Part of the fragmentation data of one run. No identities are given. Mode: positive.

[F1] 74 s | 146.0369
146.0372	999
91.0244	138
95.0226	73
104.0211	72
117.0303	64
77.0061	62
128.0232	58
118.0398	46

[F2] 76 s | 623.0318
623.0313	999
540.0044	898
477.9852	341
558.0148	310
393.9629	225
455.9831	195
475.9902	191
413.9706	122
415.9669	115
331.9444	112
541.0064	107
351.9502	78
289.9314	60
457.9763	59
290.9161	42
373.9582	41
395.9611	39
287.9363	37

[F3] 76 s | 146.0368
146.0376	999
91.0244	212
117.0303	137
104.0215	130
118.0384	79
128.0268	76
77.0064	39

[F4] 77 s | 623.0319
623.0312	999
540.0039	970
477.9852	358
558.0144	307
393.9637	232
475.9892	205
455.9814	187
413.9703	130
331.9443	125
415.9670	120
541.0051	102
351.9529	90
289.9315	70
457.9783	58
269.9236	52
353.9455	50
559.0181	44
287.9362	44

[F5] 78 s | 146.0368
146.0365	999
91.0251	131
117.0313	89
118.0350	69
104.0217	62
128.0249	38

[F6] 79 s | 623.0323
623.0320	999
540.0036	981
477.9855	376
558.0156	338
393.9644	247
455.9835	224
475.9904	215
413.9705	148
415.9661	137
331.9432	133
541.0089	86
351.9514	82
289.9314	82
457.9786	72
353.9479	58
269.9233	52
478.9835	49
287.9359	49

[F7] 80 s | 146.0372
146.0372	999
91.0241	241
117.0297	109
118.0387	82
128.0229	70
92.0277	44
84.9305	37
104.0213	35

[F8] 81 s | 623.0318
623.0316	999
540.0040	980
477.9857	395
558.0146	346
475.9896	231
393.9638	228
455.9836	183
413.9712	153
415.9666	126
331.9445	124
541.0062	101
351.9518	94
289.9318	80
457.9814	53
269.9242	50
395.9581	46
287.9370	42
291.9261	40

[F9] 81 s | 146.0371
146.0368	999
91.0254	166
118.0383	121
128.0225	105
104.0211	98
117.0337	86
129.0202	53

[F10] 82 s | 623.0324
623.0318	999
540.0042	954
477.9857	350
558.0157	305
475.9897	231
455.9837	207
393.9637	207
415.9666	146
413.9704	139
331.9438	119
541.0066	105
351.9509	100
289.9316	71
457.9800	55
353.9468	51
125.9662	43
290.9165	43
287.9360	41

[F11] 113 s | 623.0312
623.0318	999
540.0042	852
477.9849	312
558.0148	289
393.9643	196
475.9891	181
455.9828	163
413.9708	130
415.9649	129
331.9440	98
541.0078	90
351.9503	76
289.9310	63
457.9787	53
353.9454	43
373.9568	43
290.9170	38
291.9262	38

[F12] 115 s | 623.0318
623.0320	999
540.0049	882
477.9861	359
558.0157	280
393.9633	217
455.9830	186
475.9905	180
415.9668	120
413.9704	117
331.9454	117
541.0054	95
351.9516	70
289.9326	54
457.9800	51
290.9158	49
287.9363	40
373.9578	39
478.9825	39

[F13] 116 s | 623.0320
623.0322	999
540.0038	968
477.9861	344
558.0150	308
475.9897	231
393.9636	229
455.9835	164
413.9728	150
415.9668	134
331.9449	127
541.0052	95
351.9510	88
289.9323	71
457.9788	52
269.9238	49
395.9609	44
353.9473	42
478.9806	42

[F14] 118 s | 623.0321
623.0316	999
540.0043	938
477.9857	350
558.0159	322
393.9642	237
475.9900	188
455.9834	185
415.9662	130
413.9709	117
331.9444	108
541.0079	98
351.9507	78
457.9799	58
289.9312	57
353.9488	53
290.9169	47
333.9407	42
291.9271	40

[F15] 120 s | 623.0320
623.0312	999
540.0038	886
477.9857	325
558.0153	313
393.9644	236
475.9889	203
455.9816	180
413.9712	142
415.9660	129
331.9444	129
541.0059	107
351.9512	105
289.9312	71
457.9798	67
353.9467	51
373.9566	45
478.9814	40
269.9254	40

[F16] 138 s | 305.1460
305.1467	999
165.0690	78
188.0403	70
137.0738	53
143.0626	51
107.0603	50

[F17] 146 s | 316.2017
102.0627	999
123.0915	245
316.2005	160
81.0378	110
109.0386	99
115.0111	72
103.0668	53
128.0810	52
95.0195	49
205.0699	44
169.0713	44
84.0471	42
95.0549	38
148.0223	38
105.0441	35
119.0184	35
121.0746	34
131.0590	34

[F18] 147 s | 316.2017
102.0625	999
123.0908	319
316.2040	178
128.0811	122
81.0379	119
115.0132	100
103.0658	75
95.0568	67
184.1491	65
119.0587	51
177.0679	51
147.0930	50
124.0941	47
165.0326	43
86.0634	38
137.0383	37
105.0422	36
147.0566	36

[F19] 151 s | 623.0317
623.0316	999
540.0042	925
477.9862	351
558.0150	288
393.9642	225
475.9906	205
455.9832	197
413.9704	133
415.9660	123
331.9447	109
541.0056	99
351.9519	86
457.9803	70
289.9318	69
373.9564	51
291.9267	46
353.9474	44
290.9172	41

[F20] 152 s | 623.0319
623.0316	999
540.0037	911
477.9848	341
558.0157	297
393.9631	246
475.9893	212
455.9833	205
415.9667	133
413.9716	126
331.9456	119
541.0057	104
351.9523	80
289.9299	77
457.9791	70
353.9474	49
391.9702	43
329.9478	43
269.9256	42

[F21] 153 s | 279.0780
124.0613	999
108.0170	675
204.0259	594
155.9890	514
186.0140	331
213.0963	272
92.0197	254
279.0774	168
122.0456	111
125.0640	88
95.0303	53
123.0534	46
156.9903	35
214.0990	33
125.0456	32
109.0188	31
205.0285	28
187.0166	28

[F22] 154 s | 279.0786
124.0615	999
108.0170	659
204.0258	489
155.9892	441
186.0143	264
92.0199	256
213.0960	198
279.0783	117
122.0449	91
125.0643	59
125.0456	45
123.0522	42
95.0312	36
109.0200	29
156.9925	28
205.0287	26
107.0322	26
214.0985	26

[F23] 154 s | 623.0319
623.0314	999
540.0043	858
558.0145	303
477.9857	300
393.9634	202
475.9904	183
455.9838	165
413.9691	113
415.9669	109
541.0072	97
331.9431	93
351.9527	76
289.9319	57
457.9792	56
290.9156	39
395.9612	39
287.9376	38

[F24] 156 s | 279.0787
124.0614	999
108.0169	681
204.0259	488
155.9891	428
92.0200	251
186.0139	249
213.0964	185
122.0458	90
279.0776	87
125.0649	63
109.0202	43
95.0314	39
205.0283	38
107.0328	34
125.0470	33
110.0323	32
123.0536	32
93.0260	31

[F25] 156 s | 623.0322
623.0318	999
540.0041	917
477.9853	390
558.0151	256
393.9637	187
475.9902	185
455.9828	174
413.9704	131
415.9667	128
331.9444	107
351.9507	85
541.0051	81
457.9807	65
289.9323	56
373.9542	40
291.9253	40
478.9796	39

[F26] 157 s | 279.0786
124.0614	999
108.0168	607
204.0261	525
155.9897	412
186.0133	277
92.0197	275
213.0967	185
279.0777	95
122.0452	95
95.0312	66
125.0642	60
110.0324	45
109.0212	33
123.0534	33
205.0299	30
93.0252	30
125.0480	27
206.0236	27

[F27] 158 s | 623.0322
623.0314	999
540.0042	866
477.9854	349
558.0158	281
393.9646	190
475.9901	187
455.9821	156
331.9445	119
413.9722	113
415.9669	112
541.0070	88
351.9503	63
289.9326	59
457.9779	43
353.9471	40
287.9359	38

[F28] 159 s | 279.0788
124.0611	999
108.0172	792
204.0259	509
155.9891	413
92.0197	331
186.0140	211
213.0970	210
279.0779	103
120.0547	83
122.0452	79
123.0533	53
93.0254	51
95.0305	51
109.0212	48
125.0633	47
107.0333	40
125.0449	33
205.0275	31

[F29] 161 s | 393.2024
393.2034	999
391.1672	58
163.0534	47
120.0554	40
315.0936	33
136.0428	32
203.0889	31
207.0796	31
173.0723	30
245.0323	30
246.0259	30
211.0594	29
148.9987	28
281.1362	28
263.0451	27

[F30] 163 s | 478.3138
478.3116	999
424.2772	573
125.0705	565
143.0843	283
300.1849	274
407.2544	263
189.0745	232
425.2781	226
368.2125	188
442.2897	186
281.1379	184
213.1094	168
406.2642	166
283.1550	164
389.2430	158
298.1670	151
239.1277	149
265.1461	144

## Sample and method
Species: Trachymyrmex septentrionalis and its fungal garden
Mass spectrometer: impact HD
This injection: chamber: bottom; extract: dichloromethane:methanol 2:1; material: fungus garden; latitude and longitude as deposited: 34.70 N, 78.62 W
Project: Trachymyrmex septentrionalis fungus gardens - NJ2017-NC2019
Accession: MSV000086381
